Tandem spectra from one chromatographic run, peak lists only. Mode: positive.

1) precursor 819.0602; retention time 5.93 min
mass/charge	abundance
110.070	0.46
120.078	0.44
130.064	0.26
136.074	0.24
159.091	0.19
171.113	0.76
181.097	0.38
185.087	0.23
199.107	0.63
209.106	0.27
221.117	0.58
222.117	0.20
243.154	0.18
282.143	0.44
296.693	0.18
300.157	0.23
318.164	1.00
319.161	0.23
320.166	0.19
336.158	0.20
337.151	0.21
337.195	0.32
338.201	0.18
365.189	0.34
371.170	0.25
408.228	0.26
436.219	0.19
493.244	0.19
594.298	0.20
597.663	0.18
622.025	0.21
622.282	0.27
756.844	0.29
780.819	0.18
785.348	0.17
815.896	0.18

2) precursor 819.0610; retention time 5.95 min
mass/charge	abundance
104.056	0.13
110.071	0.34
120.081	0.40
129.104	0.11
138.062	0.13
155.083	0.14
159.097	0.12
166.062	0.10
171.074	0.10
171.110	0.39
183.109	0.13
199.109	0.56
209.105	0.13
221.112	0.25
223.118	0.12
258.141	0.13
266.116	0.13
282.143	0.43
300.153	0.27
301.151	0.13
318.164	1.00
319.168	0.17
337.196	0.31
338.164	0.11
338.200	0.12
365.186	0.25
366.198	0.14
408.217	0.17
430.221	0.11
436.228	0.22
437.229	0.15
465.234	0.16
552.278	0.11
622.289	0.16
714.004	0.12
816.112	0.11

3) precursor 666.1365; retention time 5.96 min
mass/charge	abundance
102.065	0.25
111.071	0.07
124.081	0.18
129.105	0.11
133.041	0.07
133.086	0.46
139.055	0.07
140.031	0.07
144.074	0.29
146.092	0.16
155.099	0.10
166.093	0.14
168.109	0.15
175.092	0.08
177.110	0.24
178.117	0.08
188.101	0.14
210.116	0.13
221.139	0.14
227.101	0.07
232.127	0.08
243.153	0.08
249.111	0.07
277.103	0.08
327.897	0.07
358.173	0.07
385.714	0.07
393.200	0.09
405.230	0.08
428.963	0.07
614.347	0.08
622.030	1.00
623.021	0.23
624.021	0.09
642.312	0.08
664.609	0.09

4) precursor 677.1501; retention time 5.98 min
mass/charge	abundance
102.067	0.35
108.029	0.15
124.080	0.52
133.084	0.77
144.074	0.44
146.093	0.65
152.060	0.15
166.088	0.49
175.093	0.25
177.111	1.00
181.087	0.15
188.101	0.22
197.086	0.16
210.121	0.15
212.141	0.15
213.090	0.22
217.144	0.19
219.118	0.16
221.138	0.42
227.074	0.15
254.144	0.22
277.103	0.15
285.135	0.15
393.206	0.23
433.201	0.15
436.219	0.18
458.008	0.16
475.304	0.15
528.866	0.16
542.282	0.15
546.280	0.19
623.773	0.15
641.775	0.15
675.362	0.18

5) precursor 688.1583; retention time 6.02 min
mass/charge	abundance
89.061	0.18
102.067	0.23
123.041	0.15
124.078	0.56
129.100	0.19
131.073	0.20
133.085	1.00
144.075	0.33
146.090	0.34
155.096	0.14
159.102	0.22
166.090	0.36
177.111	0.41
196.082	0.22
199.080	0.13
199.096	0.17
221.117	0.15
221.141	0.24
243.135	0.13
250.118	0.15
359.694	0.14
381.663	0.14
390.875	0.14
393.201	0.15
405.180	0.19
447.658	0.13
540.004	0.25
542.268	0.14
573.097	0.14
598.656	0.16
602.014	0.22
622.022	0.32
679.508	0.14

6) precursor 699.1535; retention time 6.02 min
mass/charge	abundance
102.067	0.97
113.062	0.31
124.080	0.51
129.101	0.45
131.064	0.31
133.085	1.00
135.099	0.21
144.073	0.30
146.094	0.47
155.102	0.29
159.107	0.24
166.087	0.27
175.091	0.19
177.111	0.73
188.103	0.28
191.768	0.19
196.088	0.42
204.762	0.18
210.116	0.19
221.115	0.19
221.136	0.27
226.112	0.21
232.128	0.32
250.798	0.19
262.126	0.21
265.174	0.24
399.249	0.23
453.246	0.19
527.247	0.20
593.724	0.19
614.320	0.26
622.016	0.23
631.646	0.19
674.020	0.18
697.025	0.22
697.419	0.23

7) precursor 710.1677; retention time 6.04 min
mass/charge	abundance
102.067	0.52
110.069	0.22
124.081	0.45
129.067	0.15
129.100	0.33
131.069	0.15
133.086	1.00
134.088	0.21
144.074	0.56
146.067	0.16
146.092	0.24
147.031	0.16
155.101	0.24
157.083	0.24
161.118	0.19
164.093	0.18
166.091	0.46
167.099	0.15
174.069	0.25
175.097	0.17
177.111	0.73
188.104	0.22
199.101	0.16
201.186	0.18
204.076	0.25
231.120	0.16
331.164	0.17
393.196	0.20
470.094	0.15
612.324	0.16
620.710	0.15
685.643	0.15
686.618	0.16
707.171	0.15
708.394	0.23

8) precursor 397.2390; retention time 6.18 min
mass/charge	abundance
98.959	0.38
115.958	1.00
117.957	0.41
147.007	0.36
190.907	0.35
208.878	0.38
214.041	0.38
217.869	0.39
226.940	0.41
232.010	0.35
245.088	0.48
246.927	0.41
247.924	0.59
251.924	0.47
260.079	0.39
273.942	0.43
276.895	0.39
281.096	0.51
288.834	0.37
307.970	0.41
313.939	0.38
315.147	0.41
316.962	0.46
316.987	0.45
319.186	0.38
327.231	0.42
328.373	0.41
329.960	0.37
332.927	0.56
346.872	0.35
351.077	0.36
353.950	0.37
353.976	0.37
383.189	0.37
383.244	0.34

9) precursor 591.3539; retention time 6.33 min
mass/charge	abundance
102.067	0.63
124.080	0.32
131.060	0.18
133.085	1.00
139.029	0.13
139.047	0.12
144.074	0.29
146.093	0.57
147.037	0.12
155.097	0.12
166.089	0.19
168.050	0.14
175.091	0.14
177.111	0.61
182.062	0.18
188.103	0.14
207.055	0.17
210.114	0.21
218.097	0.12
221.113	0.12
221.140	0.19
232.132	0.28
233.069	0.26
251.043	0.12
262.124	0.16
277.092	0.12
305.171	0.15
435.223	0.13
437.230	0.12
513.275	0.16
569.314	0.15

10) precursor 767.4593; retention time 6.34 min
mass/charge	abundance
102.066	0.44
113.061	0.23
117.089	0.24
120.076	0.24
124.080	0.57
129.101	0.26
133.087	1.00
136.076	0.24
138.057	0.26
139.025	0.26
144.075	0.40
146.092	0.42
155.092	0.35
166.090	0.43
168.105	0.25
175.086	0.48
177.111	0.47
178.115	0.22
188.101	0.37
193.112	0.30
199.087	0.30
210.121	0.44
221.137	0.30
232.131	0.26
236.121	0.43
254.142	0.24
277.093	0.22
330.158	0.26
375.190	0.23
425.738	0.25
463.245	0.28
529.779	0.22
620.343	0.25
657.364	0.24
740.008	0.27
764.830	0.32

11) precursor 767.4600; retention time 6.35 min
mass/charge	abundance
102.067	0.53
110.071	0.35
124.078	0.36
129.101	0.21
130.091	0.20
131.068	0.19
133.085	1.00
144.079	0.20
146.092	0.25
147.057	0.22
155.097	0.27
166.086	0.78
168.105	0.18
177.112	0.57
188.105	0.64
199.125	0.35
210.115	0.38
232.134	0.32
233.092	0.19
235.790	0.17
237.122	0.24
240.104	0.24
260.105	0.22
276.162	0.19
331.176	0.17
357.219	0.19
359.170	0.21
361.244	0.21
437.243	0.19
513.288	0.23
622.021	0.21
634.376	0.20
710.626	0.17
745.394	0.20
746.405	0.17
765.679	0.26

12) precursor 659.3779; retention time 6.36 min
mass/charge	abundance
102.067	0.37
111.071	0.16
124.080	0.59
131.059	0.12
133.086	1.00
134.091	0.13
144.075	0.29
146.092	0.45
149.082	0.19
161.045	0.11
166.089	0.23
168.106	0.09
174.069	0.15
175.097	0.13
177.111	0.83
188.101	0.29
199.096	0.11
199.121	0.08
221.136	0.11
232.129	0.15
233.068	0.11
251.078	0.10
254.144	0.09
265.159	0.13
277.096	0.09
375.196	0.11
393.214	0.11
407.740	0.08
479.246	0.08
481.259	0.08
525.285	0.16
602.028	0.13
613.346	0.12
648.360	0.18
657.371	0.10
657.562	0.11

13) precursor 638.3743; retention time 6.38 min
mass/charge	abundance
102.065	0.40
103.066	0.12
117.089	0.16
124.078	0.29
133.085	1.00
137.058	0.11
139.030	0.11
144.076	0.41
146.092	0.53
152.057	0.18
155.096	0.23
166.089	0.35
168.108	0.26
174.065	0.17
177.111	0.61
178.111	0.10
188.100	0.21
199.096	0.10
207.048	0.09
210.115	0.27
221.138	0.20
232.124	0.11
254.145	0.14
277.091	0.13
309.187	0.09
350.179	0.10
375.206	0.10
383.195	0.09
393.211	0.13
463.255	0.09
472.765	0.09
494.269	0.11
525.287	0.14
602.018	0.16
622.042	0.10
623.339	0.09

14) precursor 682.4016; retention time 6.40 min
mass/charge	abundance
102.066	0.34
117.090	0.16
124.079	0.16
133.085	1.00
134.088	0.15
144.074	0.43
146.094	0.50
152.059	0.16
155.096	0.23
161.046	0.15
166.088	0.37
168.104	0.17
177.111	0.54
188.103	0.37
193.111	0.15
196.086	0.26
206.777	0.17
221.137	0.31
232.131	0.16
236.128	0.15
243.120	0.15
251.082	0.15
265.158	0.15
271.129	0.13
284.136	0.16
287.137	0.14
437.233	0.14
450.746	0.14
463.256	0.13
502.318	0.15
525.295	0.18
551.305	0.23
553.270	0.13
622.027	0.50
645.370	0.16
670.366	0.17

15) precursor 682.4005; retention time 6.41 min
mass/charge	abundance
102.065	0.59
117.092	0.30
120.079	0.17
124.079	0.39
129.101	0.17
131.058	0.24
133.086	1.00
134.088	0.18
144.076	0.22
146.088	0.19
155.094	0.39
166.091	0.57
168.105	0.19
174.070	0.21
177.112	0.78
184.054	0.23
188.100	0.40
210.116	0.21
218.097	0.21
221.140	0.27
232.131	0.38
236.130	0.18
243.128	0.16
255.154	0.16
265.158	0.17
306.157	0.16
331.173	0.19
375.193	0.16
419.205	0.16
437.231	0.22
449.228	0.19
481.262	0.16
551.311	0.30
622.031	0.86
626.347	0.16
655.359	0.20

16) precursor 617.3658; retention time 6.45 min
mass/charge	abundance
102.067	0.24
124.079	0.83
133.086	1.00
137.063	0.27
138.028	0.18
139.030	0.17
144.076	0.35
146.093	0.45
152.058	0.33
155.095	0.20
166.088	0.23
177.111	0.44
178.112	0.17
188.104	0.43
195.064	0.19
199.098	0.23
210.121	0.22
221.139	0.18
232.129	0.21
233.071	0.21
243.117	0.16
254.147	0.20
284.138	0.18
305.162	0.21
333.950	0.17
391.190	0.24
393.967	0.22
413.976	0.29
415.969	0.20
463.253	0.19
475.996	0.20
477.989	0.36
495.929	0.19
540.002	0.60
558.010	0.34
613.332	0.26

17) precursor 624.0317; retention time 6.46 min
mass/charge	abundance
393.970	0.03
415.972	0.02
455.984	0.03
475.992	0.03
477.988	0.06
540.005	0.12
558.014	0.05
622.029	1.00
624.035	0.03

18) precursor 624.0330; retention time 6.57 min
mass/charge	abundance
393.970	0.03
413.977	0.03
415.971	0.02
455.989	0.02
475.995	0.03
477.988	0.04
540.005	0.12
558.018	0.04
622.029	1.00
624.033	0.03

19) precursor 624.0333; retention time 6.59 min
mass/charge	abundance
393.971	0.04
413.976	0.02
455.986	0.03
475.993	0.04
477.990	0.05
540.006	0.14
541.004	0.02
558.017	0.04
622.029	1.00
624.032	0.03

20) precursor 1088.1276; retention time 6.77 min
mass/charge	abundance
120.080	0.81
129.102	1.00
157.098	0.37
175.121	0.35
199.075	0.31
212.100	0.30
216.096	0.57
233.056	0.34
242.151	0.47
259.106	0.52
364.150	0.54
365.681	0.35
368.230	0.31
403.154	0.32
416.223	0.30
442.183	0.30
468.233	0.34
477.748	0.33
564.280	0.32
630.412	0.30
716.442	0.63
773.469	0.31
823.511	0.74
824.011	0.61
824.507	0.44
889.032	0.37
889.531	0.37
890.557	0.30
940.040	0.31
954.458	0.31
987.525	0.32
997.073	0.51
1039.097	0.50
1047.114	0.37
1047.604	0.50
1048.102	0.39

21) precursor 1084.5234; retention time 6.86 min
mass/charge	abundance
101.069	0.34
104.053	0.54
120.080	1.00
129.063	0.33
129.101	0.86
173.126	0.40
216.098	0.30
242.152	0.33
259.106	0.43
277.118	0.44
299.134	0.30
362.095	0.30
420.691	0.48
477.235	0.31
548.157	0.30
573.886	0.28
584.782	0.31
585.306	0.31
630.424	0.41
712.322	0.39
716.436	0.47
716.950	0.33
772.983	0.37
773.484	0.59
823.496	0.34
824.003	0.36
840.387	0.39
889.028	0.31
889.531	0.50
890.527	0.28
940.028	0.32
996.566	0.38
997.072	0.58
1038.582	0.30
1047.101	0.86
1047.600	0.68

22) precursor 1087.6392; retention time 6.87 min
mass/charge	abundance
120.080	1.00
129.100	0.85
171.075	0.35
186.124	0.29
188.107	0.34
201.084	0.31
215.138	0.29
216.099	0.37
242.146	0.31
259.109	0.51
277.117	0.44
316.109	0.51
317.139	0.43
362.098	0.35
371.248	0.29
419.125	0.31
573.869	0.31
699.075	0.29
712.332	0.31
716.437	0.48
716.931	0.37
717.460	0.31
773.002	0.29
773.470	0.38
773.984	0.56
823.502	0.52
824.011	0.69
824.520	0.29
889.024	0.43
889.524	0.52
940.037	0.46
940.521	0.40
996.566	0.34
1047.100	0.42
1047.595	0.61
1048.589	0.31

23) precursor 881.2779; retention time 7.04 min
mass/charge	abundance
120.081	1.00
129.100	0.75
136.075	0.37
167.080	0.27
173.125	0.17
185.132	0.19
186.125	0.19
187.069	0.25
188.106	0.17
201.122	0.17
215.140	0.21
216.097	0.26
226.083	0.17
227.100	0.18
231.107	0.21
235.109	0.25
237.133	0.20
242.143	0.20
243.115	0.17
249.125	0.21
266.160	0.17
277.114	0.21
311.210	0.16
356.147	0.28
374.146	0.16
516.248	0.16
590.317	0.16
632.318	0.19
659.910	0.18
693.347	0.17
716.430	0.25
773.474	0.25
823.505	0.29
824.008	0.18
824.507	0.16
840.372	0.22

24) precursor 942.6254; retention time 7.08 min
mass/charge	abundance
101.071	0.30
102.054	0.27
110.069	0.33
120.081	0.97
129.068	0.27
129.100	1.00
173.131	0.37
181.057	0.29
186.123	0.38
187.070	0.30
199.107	0.30
199.174	0.32
201.125	0.44
259.106	0.46
277.118	0.42
286.136	0.32
328.124	0.44
356.140	0.36
383.165	0.28
421.155	0.30
469.225	0.28
531.248	0.36
549.684	0.28
630.428	0.38
712.322	0.39
716.440	0.57
737.093	0.34
766.982	0.30
822.635	0.31
823.509	0.78
824.504	0.30
825.022	0.33
826.135	0.27
841.391	0.35
889.018	0.31
940.053	0.35

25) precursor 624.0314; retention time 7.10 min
mass/charge	abundance
393.969	0.03
413.976	0.02
455.989	0.03
475.992	0.04
477.989	0.05
540.005	0.14
541.010	0.03
558.015	0.05
622.029	1.00
624.033	0.02

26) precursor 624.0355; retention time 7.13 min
mass/charge	abundance
331.954	0.02
393.971	0.03
413.976	0.02
455.989	0.03
475.994	0.02
477.988	0.05
540.006	0.14
558.014	0.05
622.028	1.00
624.033	0.03

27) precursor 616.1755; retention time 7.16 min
mass/charge	abundance
96.122	0.02
110.072	0.02
124.078	0.02
129.097	0.02
191.987	0.02
210.099	0.02
225.087	0.02
271.185	0.02
309.999	0.02
321.200	0.02
339.234	0.02
354.669	0.02
374.015	0.02
393.950	0.02
419.221	0.02
429.157	0.02
458.921	0.02
459.859	0.02
469.870	0.02
490.519	0.02
496.279	0.02
498.145	0.03
507.000	0.02
507.892	0.02
512.567	0.02
516.305	0.02
518.622	0.02
543.130	0.02
555.179	0.07
556.174	0.03
557.163	0.48
558.162	0.18
559.165	0.02
570.446	0.02
614.171	0.07
616.174	1.00

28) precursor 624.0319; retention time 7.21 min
mass/charge	abundance
393.969	0.03
475.991	0.03
477.987	0.05
540.006	0.11
541.006	0.02
558.016	0.04
622.028	1.00

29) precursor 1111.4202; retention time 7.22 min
mass/charge	abundance
120.081	0.42
129.063	0.26
129.104	0.28
130.050	0.24
136.075	0.31
200.108	0.27
201.121	0.23
211.143	0.25
215.136	0.23
216.091	0.26
226.085	0.23
227.099	0.25
228.126	0.23
229.122	0.26
230.145	0.25
233.097	0.23
242.150	0.32
244.091	1.00
246.109	0.43
247.141	0.27
278.111	0.23
293.116	0.26
300.127	0.29
312.170	0.22
326.135	0.30
330.180	0.32
344.118	0.22
357.142	0.61
369.184	0.34
407.149	0.22
425.204	0.27
458.188	0.23
470.226	0.33
542.273	0.23
682.302	0.33
817.340	0.24

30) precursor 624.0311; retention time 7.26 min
mass/charge	abundance
393.969	0.03
415.973	0.03
455.985	0.03
475.992	0.03
477.988	0.06
540.006	0.12
541.006	0.02
558.016	0.05
622.029	1.00
624.035	0.03

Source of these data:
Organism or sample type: Homo sapiens
Mass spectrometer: maXis
Preparation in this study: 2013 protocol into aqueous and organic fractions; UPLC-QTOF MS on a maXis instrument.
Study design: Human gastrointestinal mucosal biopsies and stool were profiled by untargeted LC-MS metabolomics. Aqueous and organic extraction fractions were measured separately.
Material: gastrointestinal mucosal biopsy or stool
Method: aqueous extract, maXis
Dataset: Human dataset
Accession: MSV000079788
